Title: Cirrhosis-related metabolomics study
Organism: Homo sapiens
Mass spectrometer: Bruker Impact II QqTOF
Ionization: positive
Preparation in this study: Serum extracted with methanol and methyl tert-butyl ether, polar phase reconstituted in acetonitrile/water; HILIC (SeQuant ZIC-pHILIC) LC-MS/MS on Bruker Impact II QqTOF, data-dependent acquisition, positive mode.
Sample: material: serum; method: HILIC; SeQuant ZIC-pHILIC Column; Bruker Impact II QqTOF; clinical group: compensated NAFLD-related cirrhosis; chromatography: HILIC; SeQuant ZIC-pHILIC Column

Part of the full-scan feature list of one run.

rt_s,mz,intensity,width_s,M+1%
152,443.272,2.1e3,18,-
152,722.466,1.6e3,18,-
152,784.810,1.6e3,50,-
152,802.826,1.3e3,27,-
155,880.606,2.5e3,53,-
155,251.135,2.1e3,44,-
155,364.203,2.0e3,24,-
155,577.375,2.0e3,27,-
155,741.027,2.0e3,50,-
155,727.519,1.9e3,53,-
155,744.781,1.5e3,47,64
155,271.159,1.5e3,35,-
155,887.577,1.3e3,38,-
155,171.142,1.2e3,12,-
158,139.079,2.6e3,26,-
158,576.369,2.4e3,15,-
158,588.415,1.8e3,15,-
158,620.395,1.7e3,21,-
158,690.241,1.6e3,41,-
158,882.622,1.1e3,103,-
158,828.341,1.0e3,83,-
161,327.207,2.6e3,12,-
161,405.219,2.6e3,12,-
161,419.235,2.3e3,15,-
161,339.203,2.2e3,29,-
161,436.261,2.2e3,15,-
161,555.362,1.8e3,21,-
161,665.255,1.7e3,21,-
161,213.154,1.6e3,32,-
161,885.559,1.4e3,32,-
161,144.106,1.3e3,12,-
161,792.312,1.2e3,38,-
161,401.225,1.2e3,15,-
161,759.789,1.1e3,50,-
164,242.181,2.5e3,15,-
164,139.116,2.3e3,15,-
164,105.095,1.9e3,20,-
164,474.299,1.9e3,12,-
164,715.914,1.6e3,112,-
164,131.122,1.5e3,118,-
164,817.830,1.3e3,74,-
164,701.308,1.2e3,35,-
164,828.587,1.2e3,106,-
164,684.490,1.0e3,18,-
164,853.606,1.0e3,18,-
164,820.838,1.0e3,35,-
164,799.315,1.0e3,23,95
164,824.835,9.9e2,83,-
164,831.850,8.3e2,20,-
167,143.075,2.3e3,12,-
167,281.166,2.1e3,20,-
167,343.230,1.9e3,21,-
167,181.089,1.9e3,15,-
167,777.802,1.3e3,47,-
167,806.824,1.3e3,64,-
167,734.271,1.0e3,41,-
167,664.474,9.7e2,23,-
170,123.084,2.3e3,26,-
170,377.238,2.2e3,26,-
170,803.070,1.7e3,59,-
170,135.105,1.6e3,20,-
170,325.220,1.3e3,15,-
170,137.064,1.2e3,12,-
170,367.220,1.1e3,32,-
170,803.323,1.0e3,23,-
170,846.354,9.7e2,55,-
173,155.075,2.4e3,20,-
173,167.111,2.1e3,47,-
173,412.276,1.8e3,20,-
173,253.149,1.5e3,29,-
173,791.816,1.2e3,32,-
173,710.110,1.2e3,64,-
173,185.086,1.2e3,20,-
173,817.334,1.1e3,59,-
173,796.559,9.9e2,88,-
176,177.117,2.0e3,17,-
176,230.181,1.8e3,26,-
176,810.573,1.5e3,73,-
176,357.213,1.5e3,35,-
176,225.118,1.5e3,29,-
176,814.076,1.4e3,44,-
176,349.207,1.3e3,41,-
176,748.779,1.3e3,26,-
176,336.232,1.2e3,23,-
176,715.716,1.0e3,58,-
176,821.335,1.0e3,88,-
176,718.717,9.7e2,58,-
176,686.896,9.5e2,32,-
176,695.304,8.0e2,32,-
179,490.293,1.3e3,32,-
179,809.579,1.3e3,47,-
179,692.699,1.2e3,38,-
179,167.075,1.1e3,23,-
179,738.024,9.4e2,32,-
179,704.103,8.6e2,56,-
182,441.169,2.0e3,56,-
182,839.594,1.3e3,121,-
182,689.695,1.1e3,41,-
182,722.119,1.1e3,26,-
182,760.039,1.0e3,47,-
182,574.386,9.8e2,23,-
185,810.326,1.1e3,53,-
185,721.919,1.1e3,29,-
185,671.365,1.1e3,32,-
185,774.303,1.0e3,41,-
185,766.792,9.5e2,41,-
185,854.361,8.9e2,17,-
185,694.239,8.9e2,26,-
185,690.094,7.8e2,47,-
185,707.710,6.7e2,23,-
188,144.106,2.6e3,15,-
188,216.165,2.4e3,12,-
188,698.701,1.0e3,47,-
188,850.104,9.4e2,62,-
188,780.162,9.0e2,23,-
188,745.731,7.7e2,29,-
191,785.603,2.1e3,23,61
191,721.316,1.7e3,23,-
191,213.117,1.5e3,23,-
191,561.397,1.3e3,32,-
191,765.744,1.2e3,18,-
191,762.947,1.1e3,35,-
191,678.091,1.1e3,26,-
191,357.285,1.0e3,18,-
191,709.506,8.8e2,29,-
191,698.897,7.1e2,18,-
193,231.128,2.1e3,20,-
193,742.517,1.2e3,29,-
193,695.697,1.1e3,47,-
193,709.909,8.9e2,23,-
193,750.739,7.8e2,12,-
193,731.021,7.6e2,23,-
196,544.371,2.3e3,29,50
196,624.328,2.3e3,35,-
196,794.970,1.2e3,29,-
196,836.089,1.2e3,38,-
196,757.134,1.2e3,29,-
196,796.063,1.2e3,29,-
196,835.844,1.1e3,53,-
196,712.911,1.0e3,71,-
196,130.090,9.5e2,20,-
196,704.702,9.2e2,32,-
196,770.794,9.0e2,20,-
199,730.717,1.1e3,23,-
199,785.301,1.1e3,29,-
199,695.899,1.1e3,15,-
199,803.318,1.0e3,59,-
199,707.108,1.0e3,74,-
199,799.318,9.9e2,29,-
199,736.327,9.9e2,23,-
199,727.322,9.1e2,35,-
199,681.286,8.4e2,29,-
199,666.280,8.0e2,21,-
199,782.554,7.3e2,26,-
202,843.347,1.2e3,44,-
202,754.136,1.2e3,35,-
202,814.077,1.2e3,65,-
202,701.704,1.0e3,41,-
202,733.322,1.0e3,44,-
202,693.094,9.9e2,44,-
202,724.327,9.7e2,41,-
202,315.140,9.3e2,18,-
202,854.112,8.6e2,35,-
202,748.141,8.5e2,26,-
205,243.189,1.2e3,15,-
205,861.115,1.0e3,68,-
205,730.326,9.3e2,32,-
205,868.371,8.8e2,65,-
205,734.021,8.6e2,15,-
205,768.945,7.6e2,17,-
208,564.175,1.8e3,21,-
208,581.199,1.8e3,24,-
208,872.373,1.0e3,53,-
208,879.374,9.4e2,50,-
208,788.774,6.9e2,12,-
211,791.394,9.6e2,15,-
211,915.902,8.5e2,27,117
211,886.884,8.5e2,26,-
211,585.272,8.1e2,15,-
214,178.094,1.7e3,12,-
214,904.892,1.2e3,33,-
214,905.144,1.0e3,42,-
214,842.596,8.8e2,21,-
214,839.844,8.1e2,30,-
214,908.393,7.1e2,21,-
214,963.428,6.3e2,12,-
217,361.114,1.4e3,12,-
217,857.857,1.2e3,74,-
217,865.115,9.7e2,38,-
217,898.386,9.3e2,18,-
217,295.182,9.0e2,32,-
220,814.291,1.5e3,47,-
220,828.837,1.1e3,83,-
220,886.629,9.1e2,36,-
220,795.813,8.6e2,30,-
220,890.385,8.2e2,47,-
220,865.597,7.3e2,18,-
220,901.884,6.2e2,21,-
223,814.572,1.4e3,65,-
223,728.119,1.4e3,86,-
223,850.353,1.2e3,85,-
223,774.293,9.9e2,27,-
223,832.083,9.7e2,21,-
223,844.591,9.7e2,18,-
223,930.906,9.2e2,62,-
223,728.517,8.4e2,27,-
223,915.646,7.5e2,33,-
226,271.171,1.6e3,27,-
226,775.162,1.5e3,21,-
226,111.059,1.3e3,47,-
226,713.310,1.3e3,97,-
226,710.306,1.2e3,83,-
226,919.904,1.2e3,27,-
226,843.100,1.2e3,82,89
226,733.326,1.2e3,27,-
226,812.577,1.1e3,30,-
226,754.529,1.0e3,21,-
226,792.694,1.0e3,15,-
226,826.989,9.9e2,21,-
226,894.135,8.5e2,59,-
226,912.394,8.5e2,27,90
226,807.321,8.3e2,56,-
226,869.109,8.2e2,42,-
226,695.209,8.0e2,21,-
229,765.353,1.2e3,50,-
229,894.382,1.2e3,68,-
229,774.155,1.1e3,36,-
229,883.375,1.1e3,44,-
229,794.563,1.1e3,74,-
229,856.600,9.5e2,39,-
229,771.152,9.1e2,18,-
229,898.135,7.6e2,39,-
232,109.056,2.4e3,15,-
232,383.097,1.9e3,24,-
232,823.986,1.6e3,112,-
232,861.608,1.4e3,82,-
232,125.075,1.4e3,153,-
232,887.125,1.2e3,44,-
232,857.607,1.2e3,91,-
232,864.865,1.1e3,62,-
232,821.831,1.1e3,21,-
232,875.613,1.0e3,33,106
232,825.579,9.9e2,30,-
232,768.677,9.5e2,24,-
232,786.749,9.0e2,30,-
232,810.821,8.9e2,65,-
232,926.907,8.9e2,30,-
235,707.305,2.2e3,62,-
235,762.685,1.8e3,21,-
235,417.151,1.7e3,33,-
235,765.346,1.4e3,65,-
235,638.161,1.4e3,24,-
235,753.663,1.2e3,24,73
235,434.165,1.1e3,21,-
235,807.067,1.1e3,80,-
235,859.210,1.1e3,27,-
235,781.554,1.0e3,68,-
235,342.220,9.6e2,18,-
235,778.042,8.6e2,51,-
235,937.666,7.5e2,39,-
235,843.838,7.2e2,24,-
238,497.109,2.2e3,33,-
238,514.135,2.0e3,36,-
238,993.202,1.7e3,27,43
238,753.677,1.7e3,30,-
238,886.210,1.6e3,18,59
238,765.550,1.4e3,56,-
238,818.176,1.4e3,30,-
238,812.774,1.4e3,56,-
238,809.772,1.3e3,57,-
238,908.644,1.3e3,65,-
238,835.788,1.2e3,24,-
238,400.125,1.2e3,33,-
238,815.177,1.1e3,77,-
238,846.850,1.1e3,85,82
238,767.540,1.1e3,51,-
238,912.645,1.0e3,53,-
238,923.651,9.9e2,53,-
238,875.869,9.4e2,62,-
238,945.420,8.2e2,33,-
238,697.495,7.4e2,33,-
241,203.133,1.7e3,27,-
241,798.361,1.6e3,54,-
241,665.198,1.5e3,36,-
241,788.765,1.5e3,68,-
241,818.380,1.5e3,62,-
241,817.573,1.3e3,32,72
241,770.185,1.2e3,21,-
241,836.192,1.1e3,68,-
241,761.149,1.0e3,15,-
241,692.695,1.0e3,18,-
241,872.866,1.0e3,56,-
241,659.306,1.0e3,24,-
241,883.128,9.2e2,36,117
241,872.614,9.0e2,68,-
241,882.881,8.7e2,21,-
241,909.634,7.1e2,27,-
244,188.133,2.4e3,47,-
244,168.070,1.9e3,21,-
244,750.936,1.6e3,74,-
244,791.766,1.6e3,80,-
244,853.602,1.6e3,95,-
244,812.177,1.5e3,44,-
244,806.971,1.4e3,112,-
244,725.116,1.4e3,109,-
244,639.324,1.4e3,12,-
244,780.156,1.4e3,118,-
244,818.781,1.1e3,92,-
244,809.176,1.1e3,74,-
244,880.119,1.1e3,42,-
244,698.497,1.1e3,30,-
244,741.933,1.0e3,15,-
244,728.317,9.9e2,48,-
244,682.492,9.0e2,21,-
244,799.069,7.2e2,30,-
247,429.127,2.4e3,12,-
247,199.103,2.2e3,21,-
247,722.117,1.6e3,48,-
247,794.569,1.3e3,15,-
247,876.612,1.2e3,21,-
247,683.306,1.2e3,30,-
247,858.606,1.2e3,39,-
247,750.735,1.1e3,56,-
247,850.851,1.1e3,59,-
247,780.947,1.1e3,15,-
247,710.108,1.1e3,26,-
247,821.779,1.1e3,44,-
247,861.860,1.0e3,77,-
247,391.218,1.0e3,26,-
247,737.122,9.5e2,33,-
247,751.734,9.3e2,48,-
247,847.202,8.9e2,21,-
247,868.210,7.9e2,15,-
250,803.771,1.8e3,71,-
250,783.156,1.6e3,50,-
250,832.589,1.6e3,124,-
250,733.717,1.6e3,57,-
250,281.166,1.5e3,21,-
250,591.321,1.5e3,12,-
250,681.348,1.5e3,18,-
250,768.349,1.5e3,89,-
250,905.639,1.4e3,27,-
250,800.365,1.4e3,26,-
250,841.996,1.4e3,35,-
250,782.556,1.4e3,27,-
250,850.801,1.3e3,36,-
250,760.341,1.3e3,103,-
250,704.304,1.2e3,103,-
250,763.341,1.2e3,36,-
250,730.919,1.2e3,103,-
250,785.762,1.2e3,59,-
250,698.900,1.1e3,30,-
250,173.122,1.1e3,12,-
250,897.633,1.1e3,45,-
250,836.092,1.1e3,53,-
250,818.184,1.0e3,92,-
250,844.402,1.0e3,56,-
250,678.285,9.8e2,21,-
250,930.653,9.8e2,30,-
250,814.322,9.2e2,24,-
250,704.702,9.0e2,54,-
250,736.124,8.6e2,33,-
250,797.370,8.6e2,24,-
250,934.416,8.3e2,21,-
253,803.569,1.9e3,71,-
253,795.164,1.7e3,54,-
253,797.764,1.6e3,65,-
253,789.360,1.4e3,68,-
253,803.371,1.4e3,62,-
253,747.935,1.4e3,97,-
253,806.376,1.4e3,59,-
253,780.756,1.4e3,47,-
253,894.630,1.4e3,97,-
253,716.311,1.3e3,86,-
253,698.377,1.2e3,18,-
253,820.984,1.2e3,35,-
253,905.388,1.2e3,65,-
253,841.793,1.1e3,36,-
253,912.638,1.1e3,18,-
253,833.394,1.1e3,33,-
253,748.731,1.1e3,62,-
253,838.985,1.0e3,21,-
253,701.304,1.0e3,36,-
253,830.585,1.0e3,47,-
253,776.954,1.0e3,71,-
253,778.548,9.4e2,33,-
253,826.788,9.3e2,65,-
253,806.169,9.1e2,27,-
253,742.926,9.1e2,39,-
253,916.152,8.9e2,56,-
256,774.353,2.1e3,51,-
256,751.134,1.9e3,62,-
256,809.568,1.6e3,33,-
256,774.746,1.5e3,42,-
256,727.721,1.5e3,112,-
256,770.540,1.4e3,65,-
256,868.864,1.2e3,24,-
256,861.365,1.1e3,88,-
256,901.640,1.1e3,35,-
256,681.484,1.1e3,103,-
